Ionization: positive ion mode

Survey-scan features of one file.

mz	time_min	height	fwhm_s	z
563.535	16.54	7.9e1	4	-
546.511	16.55	7.4e1	4	-
534.510	16.56	9.6e1	6	-
555.563	16.56	6.8e1	6	-
494.477	16.56	6.0e1	4	-
712.678	16.56	4.0e1	7	-
607.599	16.57	1.0e2	6	-
496.465	16.57	5.2e1	3	-
710.635	16.57	3.2e1	3	-
103.960	16.57	2.9e1	4	-
631.583	16.57	6.9e1	4	-
634.898	16.57	4.4e1	3	-
674.665	16.58	9.9e1	5	-
144.987	16.58	9.6e1	8	-
498.918	16.58	5.7e1	5	-
614.570	16.59	8.0e1	6	-
362.932	16.59	7.7e1	14	-
529.420	16.59	5.5e1	4	-
776.755	16.59	1.4e1	4	-
593.591	16.60	1.0e2	7	-
522.503	16.60	9.7e1	10	-
115.090	16.60	7.4e1	8	-
601.512	16.60	4.3e1	5	-
600.545	16.61	9.3e1	8	-
537.526	16.61	6.3e1	6	-
734.788	16.61	6.0e1	2	-
468.456	16.62	3.4e1	3	-
406.329	16.62	7.6e1	4	-
559.488	16.62	6.0e1	13	-
549.527	16.62	5.9e1	5	-
531.437	16.62	4.8e1	4	-
727.721	16.62	1.7e1	7	-
786.767	16.62	1.7e1	4	-
586.546	16.63	6.7e1	4	-
551.534	16.63	6.3e1	3	-
158.969	16.64	9.8e1	9	-
701.671	16.64	4.0e1	5	-
605.905	16.64	2.5e1	5	-
601.551	16.65	6.1e1	4	-
103.963	16.65	2.2e1	8	-
726.634	16.65	2.1e1	3	-
532.493	16.66	6.3e1	4	-
682.639	16.66	5.1e1	7	1
672.641	16.67	8.5e1	6	-
520.496	16.67	6.5e1	11	-
498.894	16.67	5.1e1	2	-
149.025	16.67	4.5e1	3	-
436.349	16.67	4.1e1	6	-
758.747	16.67	2.6e1	4	-
430.920	16.67	1.1e2	7	-
635.617	16.67	8.0e1	3	-
570.577	16.68	8.5e1	5	-
686.662	16.68	8.0e1	6	-
443.327	16.68	4.5e1	3	-
621.609	16.69	9.2e1	4	-
575.515	16.69	8.2e1	7	-
510.504	16.70	7.4e1	5	-
504.463	16.70	3.8e1	4	-
573.473	16.70	3.4e1	5	-
678.688	16.71	9.5e1	5	-
520.486	16.71	7.6e1	10	-
688.659	16.72	8.3e1	5	-
525.505	16.72	5.4e1	5	-
674.659	16.73	1.0e2	4	-
115.088	16.73	1.0e2	5	-
546.503	16.73	7.6e1	7	-
586.545	16.73	7.5e1	4	-
515.398	16.73	3.9e1	6	-
487.350	16.73	3.7e1	4	-
577.540	16.74	8.5e1	5	-
498.500	16.74	6.4e1	4	-
469.924	16.74	4.9e1	3	-
102.085	16.74	2.8e1	3	-
549.519	16.75	6.4e1	4	-
691.695	16.75	4.1e1	3	-
595.590	16.77	1.0e2	4	-
601.531	16.77	7.1e1	4	-
721.749	16.77	2.6e1	5	-
470.451	16.77	2.5e1	5	-
498.517	16.78	6.4e1	2	-
668.604	16.78	5.1e1	4	-
682.735	16.78	3.7e1	4	-
629.584	16.78	8.1e1	4	-
406.336	16.78	7.4e1	5	-
555.598	16.78	4.8e1	3	-
265.967	16.79	9.8e1	9	-
658.619	16.79	9.4e1	11	-
484.491	16.79	4.7e1	4	-
129.995	16.79	4.6e1	4	-
667.667	16.79	3.7e1	4	-
512.519	16.80	9.3e1	5	-
601.551	16.80	7.7e1	8	-
583.608	16.80	7.1e1	5	-
490.448	16.80	2.7e1	4	-
543.133	16.81	9.9e1	7	-
534.510	16.81	9.7e1	4	-
679.684	16.81	6.2e1	5	-
656.586	16.83	7.3e1	7	-
718.722	16.83	6.6e1	6	-
567.571	16.84	1.1e2	11	-
